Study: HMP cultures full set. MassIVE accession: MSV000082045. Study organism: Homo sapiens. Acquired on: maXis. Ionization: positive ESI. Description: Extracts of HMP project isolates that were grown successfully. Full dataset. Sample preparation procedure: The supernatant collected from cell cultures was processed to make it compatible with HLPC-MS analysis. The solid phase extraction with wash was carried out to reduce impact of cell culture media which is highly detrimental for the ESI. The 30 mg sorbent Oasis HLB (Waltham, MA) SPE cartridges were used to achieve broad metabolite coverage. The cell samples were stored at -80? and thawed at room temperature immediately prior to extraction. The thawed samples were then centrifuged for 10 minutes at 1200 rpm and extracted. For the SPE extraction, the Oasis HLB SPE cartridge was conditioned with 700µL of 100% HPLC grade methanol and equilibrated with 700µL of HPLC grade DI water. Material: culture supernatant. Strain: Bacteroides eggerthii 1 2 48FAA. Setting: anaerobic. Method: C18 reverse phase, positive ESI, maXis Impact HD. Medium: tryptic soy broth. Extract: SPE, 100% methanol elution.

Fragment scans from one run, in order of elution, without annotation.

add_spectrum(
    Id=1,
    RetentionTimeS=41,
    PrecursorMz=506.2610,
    x=[279.1342, 136.0755, 116.0700, 244.1296, 280.1365, 137.0793, 245.1326, 119.0495, 504.2465, 147.0761],
    h=[10000, 4954, 3608, 2382, 1350, 564, 546, 464, 368, 342]
)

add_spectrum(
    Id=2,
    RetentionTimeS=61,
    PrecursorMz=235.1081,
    x=[120.0801, 235.1092, 207.1125, 162.0937, 121.0836, 189.1015, 86.0957, 110.0709, 208.1218, 91.0539],
    h=[10000, 8579, 3364, 1396, 997, 846, 826, 826, 780, 643]
)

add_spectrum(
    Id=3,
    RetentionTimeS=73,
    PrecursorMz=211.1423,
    x=[211.1458, 120.0828, 183.1490, 116.0687, 157.1089, 86.0942, 138.1252, 98.0598, 154.0697, 166.1373],
    h=[10000, 4441, 1232, 956, 956, 940, 875, 713, 600, 551]
)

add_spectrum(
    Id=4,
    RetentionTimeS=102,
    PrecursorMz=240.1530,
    x=[86.0962, 110.0713, 166.0625, 234.1216, 235.1218, 223.1590, 225.1095, 156.0775, 178.1304, 125.1100],
    h=[10000, 4893, 3403, 2468, 2042, 1511, 1277, 1191, 915, 894]
)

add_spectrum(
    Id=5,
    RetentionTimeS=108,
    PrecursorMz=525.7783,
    x=[213.1241, 110.0720, 420.2213, 363.1792, 235.1185, 263.1397, 266.1230, 525.7805, 249.0992, 116.0717],
    h=[10000, 3000, 2952, 2275, 2111, 1855, 1517, 1509, 1418, 1393]
)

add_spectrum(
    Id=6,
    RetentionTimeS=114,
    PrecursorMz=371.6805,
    x=[136.0755, 185.1287, 320.1755, 292.1762, 157.1051, 252.1341, 86.0976, 329.0314, 110.0720, 301.0318],
    h=[10000, 5103, 2438, 1676, 1562, 1562, 1505, 1353, 1315, 1238]
)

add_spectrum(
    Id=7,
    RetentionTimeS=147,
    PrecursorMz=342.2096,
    x=[229.1353, 86.0889, 342.2091, 211.1261, 230.1383, 199.1635, 183.1333, 227.1566],
    h=[10000, 1865, 1820, 1160, 1037, 802, 757, 406]
)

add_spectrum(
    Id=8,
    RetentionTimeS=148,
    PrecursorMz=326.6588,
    x=[244.0945, 185.1384, 86.0837, 169.1094, 147.0550, 213.1298, 197.1004, 227.0702, 130.0310, 310.1686],
    h=[10000, 4480, 3591, 2549, 2179, 2081, 1708, 1663, 1489, 1466]
)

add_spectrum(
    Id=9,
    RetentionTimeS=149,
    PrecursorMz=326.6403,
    x=[244.0806, 185.1280, 86.0789, 169.1000, 147.0474, 213.1175, 197.0891, 227.0574, 310.1510, 130.0230],
    h=[10000, 4731, 4062, 2316, 2280, 1963, 1959, 1740, 1570, 1285]
)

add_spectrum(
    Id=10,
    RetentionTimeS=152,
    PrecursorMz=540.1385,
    x=[427.0966, 540.1389, 211.0659, 183.0811, 330.0793, 428.0996, 86.0639, 245.0224, 126.0078, 212.0688],
    h=[10000, 9214, 6812, 5728, 2817, 2340, 2234, 1471, 1091, 1039]
)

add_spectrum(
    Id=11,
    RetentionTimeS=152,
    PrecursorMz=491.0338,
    x=[213.0324, 229.0569, 491.0395, 344.0348, 120.0291, 245.0235, 136.0172, 214.0345, 217.0406, 116.0206],
    h=[10000, 4182, 3203, 2607, 1793, 1472, 1127, 991, 931, 874]
)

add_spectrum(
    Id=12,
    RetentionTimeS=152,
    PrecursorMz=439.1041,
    x=[326.0682, 229.0567, 211.0543, 183.0709, 439.1028, 86.0592, 215.0482, 327.0698, 98.0171, 126.0013],
    h=[10000, 6187, 5605, 3269, 3066, 1917, 1301, 1223, 994, 828]
)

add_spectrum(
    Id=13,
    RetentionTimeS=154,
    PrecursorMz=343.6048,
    x=[229.0888, 214.0693, 142.0560, 116.0369, 169.0612, 112.0551, 86.0714, 156.0502, 120.0470, 185.1122],
    h=[10000, 2964, 2861, 1848, 1808, 1656, 1464, 1372, 1298, 1287]
)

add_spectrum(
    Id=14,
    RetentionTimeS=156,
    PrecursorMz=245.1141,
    x=[245.1143, 120.0731, 154.0636, 98.0548, 217.1206, 121.0766, 172.1025, 153.0570, 86.0910, 155.0703],
    h=[10000, 4587, 3062, 791, 636, 564, 492, 328, 251, 225]
)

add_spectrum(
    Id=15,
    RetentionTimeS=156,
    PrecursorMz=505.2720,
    x=[229.1412, 136.0673, 230.1438, 249.1450, 86.0909, 277.1384],
    h=[10000, 1843, 1193, 1019, 659, 414]
)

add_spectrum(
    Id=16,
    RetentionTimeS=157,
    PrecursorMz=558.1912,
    x=[360.1032, 263.0745, 361.1056, 264.0772, 171.1069, 199.0947],
    h=[10000, 3318, 2185, 519, 431, 347]
)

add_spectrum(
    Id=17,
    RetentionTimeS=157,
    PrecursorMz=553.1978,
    x=[326.1273, 360.1035, 229.0988, 263.0746, 327.1304, 200.0908, 228.0787, 86.0748, 325.1075, 155.0804],
    h=[10000, 6543, 2507, 2344, 1559, 1086, 736, 547, 497, 365]
)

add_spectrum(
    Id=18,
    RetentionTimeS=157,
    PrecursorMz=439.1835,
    x=[229.0983, 86.0748, 213.1071, 211.0921, 326.1279, 439.1836, 116.0419, 183.1040, 185.1188, 324.1492],
    h=[10000, 7241, 6968, 6875, 6216, 5532, 4834, 4165, 3345, 3091]
)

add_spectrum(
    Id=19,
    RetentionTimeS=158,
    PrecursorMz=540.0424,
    x=[215.0329, 427.0450, 86.0540, 200.0409, 173.0432, 339.9931, 226.0065, 183.0588, 201.0243, 120.0069],
    h=[10000, 6938, 4785, 4714, 3591, 3308, 3281, 2468, 2241, 2203]
)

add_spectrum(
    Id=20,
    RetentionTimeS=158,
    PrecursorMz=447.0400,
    x=[229.0420, 120.0217, 86.0537, 191.0241, 230.0446, 219.0069, 201.0235, 116.0130, 173.0439, 121.0236],
    h=[10000, 4172, 2280, 1169, 1152, 957, 426, 414, 395, 379]
)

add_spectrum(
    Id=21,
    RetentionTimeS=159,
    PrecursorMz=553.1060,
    x=[326.0728, 229.0599, 360.0436, 327.0757, 200.0568, 263.0310, 228.0408, 86.0608, 155.0538, 325.0527],
    h=[10000, 2793, 2472, 1716, 1139, 1116, 574, 518, 450, 400]
)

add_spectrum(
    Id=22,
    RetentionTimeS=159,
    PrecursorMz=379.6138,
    x=[118.0567, 217.0800, 344.0965, 245.0683, 143.0823, 227.0466, 268.0996, 102.0298, 171.0709, 120.0511],
    h=[10000, 9023, 8784, 8599, 6777, 6309, 5747, 5513, 5454, 4299]
)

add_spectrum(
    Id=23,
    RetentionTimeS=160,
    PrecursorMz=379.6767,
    x=[118.0765, 245.1071, 217.1148, 344.1545, 227.0846, 143.1067, 268.1442, 102.0462, 120.0701, 171.0986],
    h=[10000, 8594, 7778, 7617, 6719, 5083, 5073, 4019, 3965, 3699]
)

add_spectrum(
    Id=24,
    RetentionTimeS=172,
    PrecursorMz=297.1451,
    x=[194.1172, 297.1438, 223.1478, 184.0619, 124.0766, 120.0773, 241.0774, 151.0611, 154.1255, 166.0504],
    h=[10000, 4412, 3645, 2150, 1851, 1813, 1552, 1421, 1383, 1252]
)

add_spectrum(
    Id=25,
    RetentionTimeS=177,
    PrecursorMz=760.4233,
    x=[244.1290, 293.1862, 265.1898, 517.2995, 180.1024, 321.1806, 245.1325, 518.3021, 194.1189, 147.0754],
    h=[10000, 4561, 2827, 2637, 2366, 1190, 1112, 896, 865, 860]
)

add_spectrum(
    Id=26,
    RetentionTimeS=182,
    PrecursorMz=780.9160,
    x=[344.1808, 508.2743, 169.1327, 607.3392, 409.2075, 536.2704, 310.1393, 381.2140, 583.3268, 437.2002],
    h=[10000, 9590, 9209, 6245, 5522, 5479, 3965, 3796, 3765, 3049]
)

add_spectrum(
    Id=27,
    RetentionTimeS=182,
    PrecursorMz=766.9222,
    x=[508.2769, 344.1825, 607.3450, 583.3240, 409.2094, 169.1336, 509.2798, 381.2127, 310.1396, 608.3477],
    h=[10000, 9160, 6270, 5571, 4600, 3887, 2607, 2161, 2128, 1892]
)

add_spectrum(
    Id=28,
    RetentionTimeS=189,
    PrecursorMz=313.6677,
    x=[273.1372, 178.0621, 301.1315, 116.0680, 160.0479, 200.1649, 86.1017, 206.0588, 277.2135, 302.1371],
    h=[10000, 5547, 4045, 3867, 2952, 2749, 2290, 2061, 1755, 1577]
)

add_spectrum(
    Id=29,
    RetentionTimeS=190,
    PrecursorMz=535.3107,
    x=[293.1850, 321.1793, 180.1023, 265.1866, 294.1903, 182.1169, 86.0957, 229.1558, 181.0980, 535.3186],
    h=[10000, 4326, 3025, 2612, 2600, 1714, 1371, 1265, 1241, 1158]
)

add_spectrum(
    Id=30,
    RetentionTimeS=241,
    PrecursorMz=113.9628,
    x=[113.9623, 108.0003, 90.9501, 100.9464, 101.0069, 74.9306, 79.0561, 108.1338],
    h=[10000, 1604, 1556, 1462, 1368, 1179, 1179, 519]
)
